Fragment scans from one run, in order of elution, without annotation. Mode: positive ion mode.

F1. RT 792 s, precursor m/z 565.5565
strong (>30%): 282.279 310.313
medium (5-30%): 111.082 123.037 123.111 127.071 153.088 154.112 173.083 177.167 203.083 205.017 240.186 247.014 252.939 281.292 283.284 294.680 300.307 309.320 311.316 312.316 327.326 344.189 376.129 474.480 477.210 478.238 562.329 562.391
weak (<5%): 197.082 283.222 297.291 299.293 523.177 563.481

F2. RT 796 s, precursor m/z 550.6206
strong (>30%): 101.065 109.062 123.039 151.034 167.037 183.035 232.017 238.123 261.171 278.184 282.272 283.266 288.096 298.343 299.064 313.286 319.046 344.136 347.085 348.187 355.044 355.074 359.158 364.209 373.070 375.282 388.214 403.265 412.204 481.042 498.341 509.199 532.455 547.327 548.281 548.411

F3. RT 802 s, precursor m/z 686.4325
strong (>30%): 686.437
weak (<5%): 109.101 117.097 125.062 167.054 182.125 195.060 209.078 213.110 217.077 222.100 230.000 239.095 241.262 252.030 255.011 269.963 275.210 307.960 310.104 359.032 365.202 373.080 389.039 389.129 391.261 407.929 433.099 459.227 549.473 553.338 593.301 609.396 610.393 615.601 627.497

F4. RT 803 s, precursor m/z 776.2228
strong (>30%): 223.064 299.063 355.071 356.071 359.030
medium (5-30%): 167.055 224.064 225.042 267.004 281.053 285.011 287.001 297.082 300.062 301.065 303.019 341.019 342.017 357.067 360.032 361.025 371.103 372.103 373.090 415.040 429.090 430.088 431.084 445.119
weak (<5%): 149.047 239.096 286.007 304.023 358.070 374.088 503.113

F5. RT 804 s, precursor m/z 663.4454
strong (>30%): 495.265 551.332 607.393
medium (5-30%): 102.129 123.083 225.161 262.069 321.130 383.156 439.205 440.208 441.211 496.277 551.279 552.331 608.391 609.411
weak (<5%): 151.111 172.060 192.983 207.108 225.028 233.168 249.119 307.122 309.121 363.174 369.069 401.257 489.231 495.906 529.342 553.345 585.366 603.558 643.012

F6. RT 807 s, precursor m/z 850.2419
strong (>30%): 223.064 299.065 355.071 356.071 359.027 371.105 429.098
medium (5-30%): 149.048 167.049 197.077 225.039 239.099 268.972 281.048 285.005 295.145 297.084 299.030 300.069 301.062 340.984 341.007 341.999 357.071 358.080 360.033 361.021 372.102 373.091 374.070 415.037 417.040 430.097 431.087 432.096 445.124

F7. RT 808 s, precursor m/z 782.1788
strong (>30%): 223.064 287.005 299.063 300.063 301.059 355.075 356.069 357.067 358.068 361.024 362.026 373.092 374.099 431.086 782.185
medium (5-30%): 149.047 167.052 224.066 225.043 240.090 281.051 282.044 283.051 285.007 286.008 302.055 303.017 343.000 359.027 359.073 360.030 371.102 372.099 376.075 430.087 432.085

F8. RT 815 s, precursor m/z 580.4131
strong (>30%): 380.241 580.416
medium (5-30%): 115.079 124.046 137.133 161.124 177.099 196.054 205.076 237.103 261.153 265.041 265.103 271.080 273.053 281.304 282.277 296.282 299.303 311.123 327.188 329.093 332.039 338.990 362.227 378.198 382.258 421.167 437.223 489.188 511.317 525.384 534.363 538.103 541.415 578.636

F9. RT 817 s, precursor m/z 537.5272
strong (>30%): 281.294 282.276
medium (5-30%): 107.083 111.082 228.117 231.214 235.092 265.151 283.282 285.045 286.047 288.136 295.105 299.297 300.310 315.081 332.006 349.209 391.239 393.175 461.274 494.251 535.314
weak (<5%): 180.110 251.083 258.146 259.085 284.049 310.308 346.073 407.060 421.162 424.946

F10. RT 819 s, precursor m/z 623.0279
strong (>30%): 393.967 477.983 540.006 623.030
medium (5-30%): 244.925 269.936 287.942 289.943 291.943 331.960 351.958 354.938 411.972 413.973 415.975 455.986 475.994 476.993 541.008 558.006 621.356
weak (<5%): 204.974 227.992 290.929 309.952 329.961 333.945 352.952 371.971 414.972 457.977 458.959 478.978 542.018 559.034 560.041

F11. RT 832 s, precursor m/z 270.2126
strong (>30%): 225.160
medium (5-30%): 98.062 126.085 140.103 167.116 168.101 169.086 180.195 207.150 208.151 224.133 226.140 253.172
weak (<5%): 97.063 99.060 116.987 141.093 144.100 145.070 146.089 159.092 160.094 167.077 168.073 171.124 176.123 179.119 182.129 188.991 189.117 197.138 202.149 211.114 213.106 226.203 231.117

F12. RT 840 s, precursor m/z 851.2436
strong (>30%): 299.059 355.068 356.069 359.031 371.110 429.090
medium (5-30%): 132.987 167.052 172.041 190.086 217.041 223.059 224.065 225.045 247.998 252.029 266.997 285.014 295.103 298.085 300.066 301.072 357.073 358.061 360.033 361.020 372.104 373.101 377.034 415.046 430.091 433.113 445.121 446.133 458.948 546.181

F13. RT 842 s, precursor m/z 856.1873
strong (>30%): 146.999 167.052 223.064 247.133 299.061 301.063 302.068 355.071 356.073 357.074 358.071 360.032 371.103 373.100 431.078 787.000
medium (5-30%): 116.116 142.968 225.064 235.173 285.009 287.011 300.980 304.018 341.020 341.151 357.041 359.059 361.040 362.029 374.090 401.069 432.104 453.193 655.938 713.285

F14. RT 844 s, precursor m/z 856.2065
strong (>30%): 355.074 856.210
medium (5-30%): 110.077 185.068 205.043 218.913 223.061 226.034 227.067 247.988 269.069 296.221 297.088 299.065 300.050 301.058 305.014 305.038 343.012 355.241 356.070 357.067 358.073 359.031 360.036 361.030 361.189 362.022 362.201 371.104 372.106 373.097 375.100 431.084 447.130 811.145

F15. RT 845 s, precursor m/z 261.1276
strong (>30%): 261.128
medium (5-30%): 105.991 116.063 132.987 136.085 151.061 157.085 160.085 174.109 175.082 186.051 188.079 204.100 217.129
weak (<5%): 202.162 212.114 244.014 245.151

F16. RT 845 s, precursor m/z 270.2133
strong (>30%): 167.116 168.105 225.158 226.145
medium (5-30%): 111.078 112.080 123.106 126.092 128.067 132.987 136.070 140.107 151.076 152.095 154.969 166.089 169.085 173.081 179.118 180.137 181.088 184.100 199.116 204.058 207.147 208.162 224.133 227.200 230.139 231.157 268.177

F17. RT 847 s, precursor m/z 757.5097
strong (>30%): 757.520
medium (5-30%): 216.922 226.952 233.182 284.906 294.946 352.912 420.881 430.914
weak (<5%): 117.086 186.986 202.066 215.144 252.037 271.015 280.929 298.973 336.923 345.788 362.931 377.899 384.018 394.913 397.092 400.050 418.912 439.152 467.197 473.069 522.068 551.255 564.955 624.859 697.366 755.050 755.452

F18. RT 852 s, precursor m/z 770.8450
strong (>30%): 226.949
medium (5-30%): 158.964 294.939 362.926 430.914
weak (<5%): 227.949 498.901

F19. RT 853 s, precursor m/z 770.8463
strong (>30%): 226.950
medium (5-30%): 158.962 294.939 362.925 430.913
weak (<5%): 227.953 498.900

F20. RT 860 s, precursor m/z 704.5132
strong (>30%): 563.501 564.506
medium (5-30%): 149.133 165.160 239.236 251.229 294.276 313.273 325.269 561.492 565.510
weak (<5%): 137.127 156.111 196.029 216.063 221.221 241.230 243.045 247.068 271.072 272.939 280.265 326.277 335.094 343.178 393.230 420.126 436.288 466.117 485.156 542.247 562.493 563.599 564.758 566.490 598.261

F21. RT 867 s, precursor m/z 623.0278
strong (>30%): 477.990 540.007 623.033
medium (5-30%): 287.946 289.944 331.952 333.952 393.969 413.979 415.972 455.986 457.982 475.991 478.995 541.017 558.015
weak (<5%): 269.940 290.934 292.930 351.955 353.960 373.969

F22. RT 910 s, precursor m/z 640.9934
strong (>30%): 98.096 126.055 127.039 182.923 185.015 203.066 229.151 270.970 315.149 326.136 358.008 378.136 404.199 405.366 412.503 436.461 438.117 460.668 496.700 503.790 506.234 509.603 516.250 525.270 534.195 564.969 571.015 576.926 578.259 594.274 602.032 613.203 621.981 623.065 636.335 639.347

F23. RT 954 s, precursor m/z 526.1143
strong (>30%): 152.057 314.108
medium (5-30%): 97.029 127.091 129.107 136.066 176.066 194.073 195.067 268.100 278.091 279.087 296.100 297.094 315.116 326.105 343.214 360.128 383.693 388.178 390.441 393.486 421.424 438.387 443.994 471.044 471.502 472.428 483.723 485.190 506.235 506.979 510.454 513.033 516.765 523.640

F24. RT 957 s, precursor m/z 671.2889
strong (>30%): 152.056
medium (5-30%): 98.038 145.053 153.044 213.013 325.044 370.071 415.182 458.203 520.429 520.489 524.255 534.130 544.052 548.269 549.438 550.745 555.233 570.506 576.448 577.222 581.518 587.062 587.513 596.286 599.613 611.915 615.921 623.056 623.268 624.861 630.900 641.276 649.482 667.059 668.501

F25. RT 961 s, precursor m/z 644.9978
strong (>30%): 112.051 142.106 152.056 173.094 190.105 218.061 230.116 336.089 438.046 461.237 479.021 488.969 520.429 524.849 528.432 529.216 529.827 538.231 543.644 551.025 557.930 569.491 578.764 581.799 582.768 594.706 596.483 596.790 599.271 600.993 608.712 617.860 623.790 629.579 631.294 632.261

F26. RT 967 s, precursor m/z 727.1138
strong (>30%): 152.057 364.065
medium (5-30%): 153.055 314.111 365.069 622.041
weak (<5%): 152.107 162.093 202.115 205.097 233.018 250.076 254.176 294.152 296.152 332.246 495.743 519.478 541.867 561.274 601.035 603.760 605.008 617.329 620.234 633.635 635.995 662.302 672.995 674.304 684.111 685.637 686.510 697.299 714.593 716.264

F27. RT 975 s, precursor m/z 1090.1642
strong (>30%): 152.055 364.068 727.126
medium (5-30%): 286.142 365.068 386.047 387.033 436.079 728.129 749.112 765.073
weak (<5%): 129.094 136.063 163.060 177.065 189.089 204.069 228.117 238.010 238.149 268.116 289.095 297.040 364.127 515.118 518.185 601.008 610.975 725.310 726.236 727.045 729.153 898.010 954.322 980.346 1019.341

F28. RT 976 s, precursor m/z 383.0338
strong (>30%): 152.057 174.038 305.991
medium (5-30%): 97.030 109.053 110.034 129.110 130.051 136.059 140.107 145.004 165.099 172.953 178.068 190.958 192.028 192.104 196.027 200.130 207.128 213.112 235.002 248.040 282.075 286.983 287.978 306.994 310.019 311.988 327.160 352.918 354.657 364.449 370.981 373.193 378.684

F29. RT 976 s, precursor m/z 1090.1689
strong (>30%): 152.056 364.065
medium (5-30%): 365.066 366.075 727.114 727.139 728.112
weak (<5%): 127.036 153.044 189.094 224.077 276.046 293.102 321.166 329.180 367.143 384.179 386.061 387.062 394.125 402.034 486.435 517.153 622.018 623.199 645.840 729.135 750.102 771.105 774.217 877.305 902.000 947.565 982.443 1040.313

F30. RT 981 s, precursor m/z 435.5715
strong (>30%): 178.073 224.078
medium (5-30%): 98.987 109.026 109.050 113.112 129.103 130.109 142.091 147.109 152.059 162.138 163.907 166.088 179.071 188.087 189.071 206.062 208.083 225.084 305.985 324.007 324.138 332.231 340.898 364.848 383.196 417.894 419.190 420.024
weak (<5%): 153.038 198.079 253.079 297.150 402.018 433.706

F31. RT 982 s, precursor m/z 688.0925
strong (>30%): 152.055
medium (5-30%): 153.059 364.065
weak (<5%): 97.032 147.114 194.072 254.090 314.109 365.084 460.060 535.258 560.989 598.910 623.036

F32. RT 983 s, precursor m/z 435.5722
strong (>30%): 178.074 224.077
medium (5-30%): 130.091 136.062 147.111 152.056 191.123 194.047 223.017 225.078 287.983 291.983 303.943 305.988 311.189 332.158 343.664 375.973 381.158 386.169 402.015 429.914
weak (<5%): 99.045 129.095 190.069 224.126 235.121 262.133 265.155 300.111 325.152 347.167 379.387 395.681 411.195 422.958

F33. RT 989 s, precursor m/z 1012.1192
strong (>30%): 152.056 364.064
medium (5-30%): 153.056 174.045 176.992 202.018 204.101 218.123 291.001 347.024 364.198 365.071 368.022 369.004 399.010 411.009 417.036 435.993 445.183 510.185 558.154 598.628 635.738 638.834 654.077 672.033 685.337 686.945 687.027 694.072 721.287 768.117 802.078 855.989 859.515 862.037

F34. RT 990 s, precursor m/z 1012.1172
strong (>30%): 152.057 364.064
medium (5-30%): 189.089 193.989 243.030 266.149 272.138 288.151 292.108 347.016 347.042 348.056 362.984 365.065 478.982 645.006 687.030 688.219 797.911
weak (<5%): 112.053 204.090 310.166 342.034 363.055 386.026 430.102 460.980 536.435 594.114 652.050 658.979 693.076 747.197 751.250 798.115 1001.905

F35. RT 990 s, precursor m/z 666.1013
strong (>30%): 152.056 622.030
medium (5-30%): 97.025 113.028 114.035 116.016 136.062 148.054 150.083 189.013 195.006 211.052 214.024 224.083 227.066 232.087 241.073 268.062 279.102 307.035 325.046 325.095 326.137 328.107 419.679 449.401 491.706 498.215 541.021 549.259 567.511 571.909 622.196 623.041 634.517 639.971

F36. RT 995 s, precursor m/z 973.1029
strong (>30%): 325.043
medium (5-30%): 97.026 152.056 183.085 197.120 210.101 213.014 224.075 227.061 270.069 326.051 347.023 349.027 375.165 393.077 410.038 460.963 472.183 512.141 540.071 562.161 649.060 672.100 727.018 729.342 738.969 798.764 800.003 823.083 835.867 854.101

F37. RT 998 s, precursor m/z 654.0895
strong (>30%): 136.061 152.052
medium (5-30%): 97.025 120.967 136.108 139.051 153.054 213.081 233.892 289.019 306.944 307.028 320.984 330.059 348.075 363.154 366.130 380.997 398.957 427.954 443.959 477.222 487.874 513.226 531.051 534.737 540.011 549.979 556.774 622.025 623.018 623.515 626.933 627.951 634.262 654.083

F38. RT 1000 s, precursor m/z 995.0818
strong (>30%): 347.024
medium (5-30%): 120.970 152.057 153.059 201.133 224.054 234.995 291.193 348.026 348.063 365.062 485.171 524.033 584.614 670.094 672.078 673.074 687.084 693.151 732.061 831.280
weak (<5%): 250.099 294.149 319.080 329.003 370.039 474.209 582.087 592.228 622.037 624.124 671.026 671.074 704.021 722.057 894.073

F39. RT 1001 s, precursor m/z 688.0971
strong (>30%): 152.056
medium (5-30%): 97.028 112.049 208.077 211.150 222.975 247.181 252.919 254.082 266.976 272.106 314.103 324.063 326.931 329.936 348.979 364.068 399.010 405.012 411.036 445.087 460.969 496.032 500.949 504.232 507.263 514.985 518.356 542.014 548.115 553.916 555.760 581.150 612.135 622.025 662.449

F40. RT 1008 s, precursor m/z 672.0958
strong (>30%): 152.057
medium (5-30%): 153.054 347.024 348.072
weak (<5%): 97.029 109.087 120.963 136.058 137.066 154.040 154.064 158.056 224.080 254.086 259.039 267.055 292.976 348.025 380.146 420.071 474.716 514.039 576.122 613.780 620.239

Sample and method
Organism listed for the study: Colostethus panamansis
Mass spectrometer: maXis
Sample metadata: setting: ventral skin; extract: ethyl acetate; medium: R2A broth
Title: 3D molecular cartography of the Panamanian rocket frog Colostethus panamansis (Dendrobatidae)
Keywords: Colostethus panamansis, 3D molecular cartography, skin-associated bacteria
